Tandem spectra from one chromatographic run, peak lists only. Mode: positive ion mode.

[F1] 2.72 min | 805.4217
Product m/z	I
201.125	0.16
269.126	0.09
285.025	0.10
287.139	0.09
316.161	0.12
356.164	0.21
377.148	0.14
455.229	0.12
473.232	0.10
805.422	1.00

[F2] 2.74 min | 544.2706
Product m/z	I
120.078	0.42
129.099	0.41
147.111	0.37
156.008	0.99
203.113	1.00
248.158	0.67
267.112	0.69
285.017	0.75
295.107	0.63
446.255	0.92

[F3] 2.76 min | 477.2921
Product m/z	I
147.107	0.19
155.076	0.68
156.081	0.24
199.175	1.00
218.143	0.21
227.169	0.40
256.121	0.25
284.117	0.81
285.118	0.18
397.193	0.31

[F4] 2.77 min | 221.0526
Product m/z	I
107.057	0.38
108.064	0.94
143.054	0.24
156.006	0.17
157.010	0.19
170.067	0.26
184.074	0.17
185.079	1.00
186.085	0.76
221.050	0.25

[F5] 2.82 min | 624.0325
Product m/z	I
477.988	0.05
540.004	0.14
622.028	1.00

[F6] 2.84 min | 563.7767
Product m/z	I
120.079	0.32
144.078	0.12
162.089	0.16
175.118	0.15
207.111	1.00
208.117	0.20
223.156	0.12
230.077	0.12
235.107	0.23
337.160	0.13

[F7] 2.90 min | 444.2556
Product m/z	I
101.021	0.20
123.115	0.28
145.049	0.44
147.108	0.20
184.077	0.19
202.106	1.00
204.119	0.20
228.127	0.22
244.151	0.94
444.252	0.52

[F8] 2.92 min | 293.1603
Product m/z	I
110.035	0.08
115.961	0.10
119.031	0.12
137.045	1.00
138.046	0.11
146.102	0.06
159.081	0.10
175.057	0.13
248.162	0.09
293.159	0.14

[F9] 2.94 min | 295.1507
Product m/z	I
107.086	0.27
109.063	0.31
137.045	1.00
138.047	0.21
139.002	0.39
139.111	0.25
181.082	0.95
195.814	0.20
237.111	0.23
238.000	0.24

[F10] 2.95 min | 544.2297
Product m/z	I
145.060	0.97
177.034	0.20
195.044	0.37
196.045	0.22
211.077	0.23
217.122	0.34
249.091	0.31
251.109	1.00
283.090	0.21
451.192	0.24

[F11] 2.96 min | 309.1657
Product m/z	I
107.084	0.11
130.064	0.13
137.046	1.00
138.043	0.13
163.059	0.39
181.083	0.17
193.082	0.15
233.110	0.14
251.127	0.13
309.167	0.19

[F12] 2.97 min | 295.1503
Product m/z	I
105.069	0.33
117.069	0.15
123.043	0.24
133.064	1.00
137.044	0.33
157.072	0.15
158.893	0.17
181.083	0.28
223.129	0.27
247.126	0.16

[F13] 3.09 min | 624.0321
Product m/z	I
477.988	0.05
540.004	0.11
622.028	1.00

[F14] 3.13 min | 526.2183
Product m/z	I
130.047	0.27
145.061	0.65
170.029	0.14
177.031	0.24
195.045	0.37
220.142	0.35
221.060	0.21
251.108	1.00
252.110	0.17
277.122	0.22

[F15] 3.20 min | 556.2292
Product m/z	I
103.060	0.19
130.049	0.20
136.077	0.28
145.060	1.00
175.029	0.24
177.031	0.20
179.126	0.20
187.108	0.20
249.095	0.46
311.142	0.22

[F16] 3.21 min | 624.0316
Product m/z	I
477.987	0.05
540.004	0.13
558.014	0.04
622.028	1.00

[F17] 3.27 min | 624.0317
Product m/z	I
477.988	0.04
540.004	0.11
558.015	0.04
622.029	1.00

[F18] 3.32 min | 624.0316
Product m/z	I
477.988	0.05
540.004	0.12
622.028	1.00

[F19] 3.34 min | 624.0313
Product m/z	I
477.987	0.05
540.004	0.13
558.015	0.05
622.029	1.00

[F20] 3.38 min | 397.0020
Product m/z	I
98.982	0.08
115.958	0.08
168.055	0.08
169.062	0.22
204.032	1.00
205.033	0.14
206.025	0.15
220.026	0.62
222.022	0.12
267.990	0.17

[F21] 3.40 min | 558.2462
Product m/z	I
129.100	0.14
145.060	0.60
177.031	0.15
195.044	0.40
219.138	0.25
251.108	1.00
252.110	0.34
274.093	0.15
294.157	0.20
527.215	0.16

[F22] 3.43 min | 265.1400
Product m/z	I
105.070	0.64
107.085	0.26
133.065	0.77
145.031	0.65
151.074	0.31
189.020	1.00
190.024	0.33
207.031	0.78
225.042	0.78
243.050	0.43

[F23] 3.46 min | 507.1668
Product m/z	I
133.064	0.91
189.020	1.00
207.032	0.75
208.035	0.13
225.042	0.67
243.053	0.46
282.070	0.25
339.089	0.26
357.096	0.24
375.109	0.42

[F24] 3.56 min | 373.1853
Product m/z	I
109.061	0.20
133.068	0.39
175.047	0.45
218.054	0.73
219.059	0.19
233.170	0.24
260.162	0.20
274.115	1.00
275.120	0.34
302.184	0.28

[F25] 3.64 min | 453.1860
Product m/z	I
163.076	0.11
177.989	0.11
193.087	0.11
237.140	0.15
257.017	0.10
269.060	0.10
295.190	0.12
320.135	0.11
321.163	0.15
453.185	1.00

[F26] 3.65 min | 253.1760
Product m/z	I
105.069	0.13
111.078	0.12
119.084	0.18
152.949	0.11
165.040	0.11
174.879	0.13
189.975	0.12
201.163	0.12
213.919	0.12
253.177	1.00

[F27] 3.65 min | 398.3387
Product m/z	I
98.962	0.12
114.090	0.15
115.959	0.21
117.090	0.12
117.958	0.16
129.107	0.11
159.990	0.11
267.940	0.12
295.977	0.12
398.340	1.00

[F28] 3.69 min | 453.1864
Product m/z	I
156.977	0.08
161.023	0.08
183.036	0.08
223.092	0.11
277.141	0.10
303.173	0.09
318.168	0.09
331.262	0.09
341.237	0.10
453.186	1.00

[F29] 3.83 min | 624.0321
Product m/z	I
477.987	0.04
540.004	0.12
558.015	0.04
622.028	1.00

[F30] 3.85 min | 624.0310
Product m/z	I
393.970	0.04
477.988	0.05
540.005	0.13
558.014	0.04
622.029	1.00

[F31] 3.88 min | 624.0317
Product m/z	I
477.988	0.05
540.004	0.13
558.015	0.04
622.029	1.00

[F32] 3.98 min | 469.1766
Product m/z	I
133.062	0.89
134.066	0.33
149.063	0.13
277.141	0.15
319.114	0.41
320.114	0.14
329.116	0.16
415.033	0.15
467.285	0.17
469.175	1.00

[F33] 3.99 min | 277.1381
Product m/z	I
111.108	0.06
149.018	0.07
160.112	0.06
175.975	0.06
183.059	0.06
186.008	0.06
195.031	0.10
228.034	0.06
235.130	0.10
277.136	1.00

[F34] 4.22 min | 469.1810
Product m/z	I
133.067	0.50
151.043	0.20
181.082	0.14
225.047	0.13
234.947	0.11
236.133	0.11
245.077	0.22
336.183	0.12
371.224	0.12
469.183	1.00

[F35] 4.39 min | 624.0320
Product m/z	I
477.988	0.05
540.005	0.13
558.014	0.05
622.028	1.00

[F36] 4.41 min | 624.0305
Product m/z	I
475.992	0.04
477.988	0.05
540.005	0.13
558.014	0.04
622.028	1.00

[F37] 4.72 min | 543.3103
Product m/z	I
189.022	0.11
251.120	0.18
264.046	0.05
265.137	0.11
267.026	0.07
283.151	1.00
284.155	0.10
285.102	0.10
335.076	0.09
478.374	0.06

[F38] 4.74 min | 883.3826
Product m/z	I
133.076	0.07
161.136	0.08
206.079	0.08
302.730	0.08
397.201	0.07
452.216	0.09
453.185	1.00
454.191	0.23
455.199	0.10
622.088	0.09

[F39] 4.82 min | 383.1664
Product m/z	I
97.063	0.07
121.059	0.08
147.115	0.08
175.015	1.00
175.047	0.07
227.047	0.16
231.074	0.16
275.067	0.28
280.996	0.06
331.128	0.55

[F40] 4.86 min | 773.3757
Product m/z	I
175.014	0.10
275.067	0.05
331.130	1.00
332.132	0.17
387.192	0.79
388.195	0.16

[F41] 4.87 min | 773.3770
Product m/z	I
175.014	0.12
231.078	0.08
275.065	0.07
331.130	1.00
332.133	0.21
387.192	0.70
388.194	0.22
389.216	0.05
409.169	0.07
437.191	0.07

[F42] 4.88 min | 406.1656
Product m/z	I
147.116	0.22
165.043	0.10
175.014	0.81
227.048	0.13
231.079	0.24
275.066	0.22
295.199	0.11
331.128	1.00
332.132	0.19
387.190	0.22

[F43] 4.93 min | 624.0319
Product m/z	I
477.987	0.06
540.004	0.11
558.015	0.05
622.028	1.00

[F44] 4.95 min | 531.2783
Product m/z	I
119.086	1.00
120.089	0.10
133.065	0.16
135.081	0.08
263.129	0.11

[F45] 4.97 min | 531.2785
Product m/z	I
107.085	0.04
118.087	0.05
119.086	1.00
120.089	0.10
133.065	0.17
135.080	0.11
263.130	0.10

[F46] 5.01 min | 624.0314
Product m/z	I
477.987	0.06
540.004	0.14
622.029	1.00

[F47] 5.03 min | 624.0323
Product m/z	I
477.987	0.05
540.004	0.12
558.014	0.04
622.028	1.00

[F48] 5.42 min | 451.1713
Product m/z	I
136.062	0.05
137.045	0.05
139.048	0.06
184.070	0.07
188.158	0.06
229.979	0.06
311.258	0.10
331.216	0.06
399.172	0.06
451.170	1.00

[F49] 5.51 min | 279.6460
Product m/z	I
118.918	0.28
124.998	0.45
135.923	0.19
136.930	0.35
162.946	0.33
166.060	0.43
180.954	0.27
181.027	0.24
184.072	1.00
240.100	0.32

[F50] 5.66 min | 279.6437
Product m/z	I
104.104	0.40
112.989	0.33
118.918	0.47
124.997	0.35
136.928	0.54
162.944	0.48
180.954	0.30
184.071	1.00
192.955	0.22
198.965	0.20

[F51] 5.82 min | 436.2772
Product m/z	I
137.058	0.09
166.065	0.10
173.132	0.09
184.072	0.26
193.157	0.10
331.260	0.09
393.176	1.00
393.220	0.18
394.180	0.23
395.188	0.21

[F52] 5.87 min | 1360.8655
Product m/z	I
313.273	0.30
314.277	0.07
393.238	0.05
436.281	0.19
454.293	1.00
455.296	0.26
456.298	0.04

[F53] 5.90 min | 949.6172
Product m/z	I
104.105	0.10
184.072	0.22
478.324	0.04
496.336	1.00
497.338	0.24
498.340	0.05

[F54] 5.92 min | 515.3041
Product m/z	I
104.105	0.40
146.979	0.20
162.943	0.05
184.069	0.05
313.268	0.26
459.241	1.00
460.244	0.09
478.320	0.09

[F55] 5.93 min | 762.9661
Product m/z	I
104.104	0.71
184.070	1.00
185.072	0.10
313.268	0.07
459.240	0.17
478.319	0.14
496.329	0.08
515.303	0.24
515.807	0.15
518.312	0.14

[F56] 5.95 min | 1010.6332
Product m/z	I
104.105	0.37
184.072	0.10
365.264	0.09
459.243	0.38
460.245	0.10
496.332	0.19
497.333	0.06
518.315	1.00
519.319	0.17
520.317	0.05

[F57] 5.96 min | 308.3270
Product m/z	I
162.945	0.40
184.069	1.00
192.957	0.65
210.965	0.67
228.974	0.29
233.156	0.25
236.979	0.22
240.024	0.38
295.195	0.22
296.051	0.22

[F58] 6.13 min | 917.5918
Product m/z	I
266.281	0.13
284.292	0.09
339.287	1.00
340.289	0.21
420.283	0.09
438.294	0.59
439.296	0.12
462.294	0.21
480.304	0.93
481.308	0.21

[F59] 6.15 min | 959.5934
Product m/z	I
216.058	0.05
308.288	0.06
339.283	1.00
340.286	0.21
419.247	0.08
462.289	0.25
463.292	0.05
480.300	0.92
481.303	0.23

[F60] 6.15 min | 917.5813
Product m/z	I
266.278	0.14
284.289	0.09
339.283	1.00
340.286	0.22
420.277	0.09
438.289	0.56
439.292	0.12
462.288	0.24
480.299	0.95
481.302	0.21

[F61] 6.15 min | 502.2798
Product m/z	I
120.962	0.12
194.999	0.19
339.282	0.40
340.285	0.14
441.228	0.21
459.239	1.00
460.243	0.21
475.203	0.17
476.205	0.12
502.279	0.09

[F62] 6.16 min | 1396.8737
Product m/z	I
339.281	0.28
340.287	0.08
419.247	0.06
438.287	0.17
439.293	0.06
462.288	0.15
463.291	0.05
480.299	1.00
481.302	0.23
482.305	0.06

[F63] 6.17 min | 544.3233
Product m/z	I
104.103	0.28
146.977	0.22
339.281	0.17
340.283	0.04
485.251	1.00
486.254	0.30
487.259	0.05
544.323	0.18

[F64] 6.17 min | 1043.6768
Product m/z	I
104.103	0.11
184.068	0.18
504.332	0.04
522.342	1.00
523.345	0.26
1043.678	0.13

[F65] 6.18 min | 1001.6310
Product m/z	I
104.104	0.11
184.068	0.19
504.331	0.05
522.342	1.00
523.345	0.26
524.347	0.04

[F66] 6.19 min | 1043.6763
Product m/z	I
104.104	0.18
184.068	0.28
504.331	0.07
522.343	1.00
523.345	0.38
524.346	0.05
1043.675	0.14

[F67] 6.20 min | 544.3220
Product m/z	I
104.103	0.30
146.977	0.19
339.279	0.19
485.250	1.00
486.253	0.18
544.321	0.11

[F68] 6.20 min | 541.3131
Product m/z	I
104.103	0.37
146.977	0.18
184.067	0.05
339.279	0.21
475.199	0.05
485.250	1.00
486.252	0.11
504.329	0.08

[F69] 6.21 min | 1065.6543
Product m/z	I
104.103	0.30
485.249	0.32
486.252	0.11
522.338	0.08
544.322	1.00
545.324	0.27
546.326	0.06
1065.654	0.12

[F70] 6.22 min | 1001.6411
Product m/z	I
104.104	0.12
184.070	0.19
504.335	0.06
522.347	1.00
523.349	0.29
524.354	0.04

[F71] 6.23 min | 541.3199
Product m/z	I
104.105	0.26
146.979	0.26
184.072	0.06
339.285	0.27
485.255	1.00
486.255	0.09

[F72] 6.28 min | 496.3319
Product m/z	I
104.105	0.24
124.998	0.07
184.070	1.00
185.073	0.08
258.106	0.04
313.269	0.08
478.318	0.08
496.330	0.25

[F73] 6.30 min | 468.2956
Product m/z	I
155.005	0.07
296.285	0.21
327.280	1.00
328.283	0.24

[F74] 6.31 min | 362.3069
Product m/z	I
96.085	0.05
97.095	0.05
109.095	0.08
141.124	0.10
151.141	0.05
291.294	0.04
308.322	0.42
309.322	0.08
326.332	1.00
327.334	0.25

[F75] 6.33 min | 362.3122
Product m/z	I
95.084	0.08
109.099	0.07
141.124	0.08
155.140	0.05
184.204	0.06
308.327	0.35
309.327	0.08
326.336	1.00
327.339	0.20

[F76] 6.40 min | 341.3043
Product m/z	I
136.930	1.00
154.939	0.46
192.959	0.44
202.233	0.21
210.965	0.28
219.022	0.26
237.025	0.22
280.974	0.24
298.985	0.22
316.991	0.41

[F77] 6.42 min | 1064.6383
Product m/z	I
292.298	0.18
293.303	0.05
310.309	0.14
446.301	0.11
464.312	1.00
465.315	0.25
466.317	0.05

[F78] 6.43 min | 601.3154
Product m/z	I
98.981	0.05
155.005	0.18
341.294	1.00
342.298	0.27
343.299	0.06

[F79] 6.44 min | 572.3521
Product m/z	I
104.103	0.18
111.075	0.08
184.067	1.00
185.069	0.11
277.127	0.08
293.193	0.10
365.286	0.12
511.261	0.20
570.347	0.14
572.357	0.22

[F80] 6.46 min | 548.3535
Product m/z	I
104.103	0.18
124.995	0.06
184.067	1.00
185.070	0.06
530.343	0.06
548.353	0.18

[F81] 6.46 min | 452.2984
Product m/z	I
98.979	0.04
155.004	0.08
280.290	1.00
281.294	0.23
298.300	0.27
299.307	0.06
313.260	0.06
378.262	0.07
434.292	0.08
452.295	0.19

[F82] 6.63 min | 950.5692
Product m/z	I
106.049	0.10
155.009	0.16
184.073	0.60
341.304	1.00
342.305	0.24
421.270	0.31
508.302	0.16
524.371	0.21
525.371	0.10
526.312	0.36

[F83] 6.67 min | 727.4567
Product m/z	I
76.885	0.02
184.072	0.10
337.278	0.05
339.289	0.09
340.288	0.03
341.307	0.03
419.182	0.03
463.244	0.02
493.380	0.03
727.457	1.00

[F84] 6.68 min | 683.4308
Product m/z	I
133.087	0.03
170.006	0.02
184.073	0.12
248.216	0.04
292.236	0.02
414.228	0.02
425.329	0.02
506.272	0.02
622.032	0.02
683.431	1.00

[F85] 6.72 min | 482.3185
Product m/z	I
155.007	0.06
310.304	0.21
341.300	1.00
342.301	0.25

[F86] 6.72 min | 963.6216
Product m/z	I
216.058	0.05
310.304	0.05
341.298	0.97
342.301	0.18
421.262	0.08
464.304	0.30
465.306	0.07
482.316	1.00
483.317	0.28
484.319	0.05

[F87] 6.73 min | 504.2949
Product m/z	I
120.962	0.07
194.998	0.11
290.929	0.06
341.297	0.47
342.299	0.13
443.243	0.13
461.254	1.00
462.257	0.22
477.218	0.10
504.294	0.10

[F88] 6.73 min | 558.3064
Product m/z	I
91.050	0.07
105.067	0.11
107.083	0.07
119.081	0.07
131.083	0.08
133.099	0.11
358.304	0.11
417.291	1.00
418.292	0.43
419.295	0.12

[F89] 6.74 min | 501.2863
Product m/z	I
120.961	0.09
136.927	0.16
194.997	0.15
290.926	0.12
308.937	0.19
341.298	0.40
443.243	0.14
459.207	0.15
461.253	1.00
477.217	0.26

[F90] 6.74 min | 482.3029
Product m/z	I
155.001	0.09
310.293	0.41
311.296	0.07
341.288	1.00
342.289	0.44
343.291	0.05

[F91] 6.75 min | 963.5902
Product m/z	I
216.050	0.07
310.292	0.10
341.287	1.00
342.289	0.27
421.247	0.12
464.288	0.42
465.290	0.09
482.299	0.86
483.300	0.40
484.302	0.05

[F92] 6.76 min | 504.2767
Product m/z	I
120.957	0.09
194.991	0.13
341.285	0.40
342.288	0.09
381.275	0.07
443.228	0.17
461.236	1.00
462.239	0.25
477.203	0.09
504.275	0.13

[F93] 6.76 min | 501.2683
Product m/z	I
120.958	0.10
136.922	0.11
194.991	0.14
290.918	0.14
308.926	0.11
341.285	0.39
443.227	0.14
461.236	1.00
477.200	0.33
495.207	0.14

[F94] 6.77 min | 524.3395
Product m/z	I
104.100	0.14
124.992	0.06
184.062	1.00
185.065	0.05
341.285	0.04
506.329	0.05
524.340	0.17

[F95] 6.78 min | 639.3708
Product m/z	I
124.993	0.04
184.062	0.83
185.065	0.08
639.370	1.00

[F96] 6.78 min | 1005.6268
Product m/z	I
104.100	0.07
184.062	0.17
506.328	0.05
524.340	1.00
525.343	0.27
526.345	0.04

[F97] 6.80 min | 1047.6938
Product m/z	I
104.102	0.15
184.066	0.29
506.340	0.06
524.352	1.00
525.354	0.39
526.355	0.05
1047.694	0.22

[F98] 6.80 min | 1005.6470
Product m/z	I
104.102	0.08
184.065	0.20
506.339	0.04
524.350	1.00
525.352	0.26
526.355	0.04

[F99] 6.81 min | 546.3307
Product m/z	I
104.102	0.33
146.975	0.19
341.290	0.21
342.293	0.05
487.260	1.00
488.263	0.23
489.266	0.05
546.330	0.14

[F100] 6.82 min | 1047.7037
Product m/z	I
104.103	0.21
184.068	0.34
506.344	0.10
524.357	1.00
525.358	0.56
526.360	0.08
1047.702	0.26

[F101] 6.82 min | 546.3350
Product m/z	I
104.103	0.33
146.976	0.22
341.293	0.17
342.296	0.04
487.264	1.00
488.267	0.25
489.268	0.04
546.335	0.18

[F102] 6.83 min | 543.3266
Product m/z	I
104.103	0.34
146.976	0.15
341.292	0.22
487.263	1.00
488.267	0.09
506.342	0.06

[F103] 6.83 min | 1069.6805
Product m/z	I
104.103	0.34
487.262	0.37
488.266	0.14
524.352	0.09
538.368	0.05
546.334	1.00
547.338	0.34
548.340	0.07
1069.683	0.18

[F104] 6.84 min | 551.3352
Product m/z	I
104.103	0.03
155.004	0.05
173.015	0.03
184.067	0.12
293.274	0.02
367.308	0.20
368.311	0.08
380.302	0.04
506.343	0.03
551.337	1.00

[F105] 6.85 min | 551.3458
Product m/z	I
104.104	0.02
155.007	0.03
173.018	0.03
184.070	0.08
293.277	0.02
367.314	0.26
368.318	0.06
380.307	0.04
506.349	0.02
551.345	1.00

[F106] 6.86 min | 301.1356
Product m/z	I
104.105	0.38
112.987	0.28
118.918	0.32
124.999	0.19
136.929	0.35
154.937	0.27
162.941	0.42
180.953	0.22
184.070	1.00
299.343	0.35

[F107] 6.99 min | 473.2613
Product m/z	I
134.980	0.16
135.113	0.13
184.075	0.19
192.954	0.14
209.018	0.21
339.287	0.40
378.080	0.11
441.248	0.11
455.261	0.10
473.260	1.00

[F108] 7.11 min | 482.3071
Product m/z	I
95.079	0.07
155.003	0.16
184.061	0.07
216.055	0.06
310.300	0.24
321.207	0.07
339.274	0.12
341.292	1.00
342.295	0.29
343.304	0.13

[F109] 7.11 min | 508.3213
Product m/z	I
104.102	0.63
124.995	0.48
155.005	0.21
181.016	0.37
184.068	0.57
336.316	0.21
341.295	0.21
367.308	1.00
368.314	0.22
369.314	0.24

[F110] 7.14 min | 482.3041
Product m/z	I
98.980	0.10
108.088	0.05
155.003	0.18
175.008	0.07
184.067	0.07
310.298	0.18
321.191	0.08
339.272	0.10
341.291	1.00
342.295	0.15

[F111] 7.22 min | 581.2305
Product m/z	I
147.112	0.10
219.170	0.13
260.158	0.11
295.104	0.10
301.133	0.11
393.077	0.49
394.079	0.10
465.220	0.09
525.169	0.38
581.229	1.00

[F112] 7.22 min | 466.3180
Product m/z	I
155.010	0.14
161.091	0.23
294.308	1.00
295.313	0.19
309.112	0.16
312.319	0.25
353.104	0.15
409.164	0.34
410.191	0.18
466.321	0.17

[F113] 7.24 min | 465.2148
Product m/z	I
155.005	0.03
161.085	0.03
184.063	0.04
294.301	0.13
309.104	0.08
312.306	0.06
409.153	0.13
410.157	0.05
463.284	0.05
465.214	1.00

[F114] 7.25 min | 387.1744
Product m/z	I
119.078	0.47
124.991	0.16
135.075	0.16
175.005	1.00
184.064	0.24
207.069	0.15
227.034	0.14
275.054	0.27
331.110	0.95
354.354	0.18

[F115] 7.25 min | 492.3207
Product m/z	I
155.002	0.06
184.066	0.04
320.315	1.00
321.319	0.21
338.324	0.31
339.325	0.10
418.283	0.09
474.310	0.09
492.318	0.13

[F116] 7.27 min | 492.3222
Product m/z	I
98.980	0.06
155.001	0.07
184.068	0.06
320.316	1.00
321.318	0.20
338.326	0.31
339.329	0.11
418.287	0.15
474.311	0.10
492.321	0.15

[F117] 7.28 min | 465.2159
Product m/z	I
155.003	0.08
184.070	0.07
292.281	0.05
294.302	0.38
295.312	0.09
312.311	0.18
409.157	0.25
463.188	0.08
463.283	0.19
465.216	1.00

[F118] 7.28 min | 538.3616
Product m/z	I
104.101	0.20
124.993	0.05
184.064	1.00
185.069	0.06
258.094	0.04
355.304	0.10
520.354	0.04
538.363	0.22

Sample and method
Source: Homo sapiens
MS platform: maXis
Material: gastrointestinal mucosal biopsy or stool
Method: organic extract, maXis
Study: Human dataset
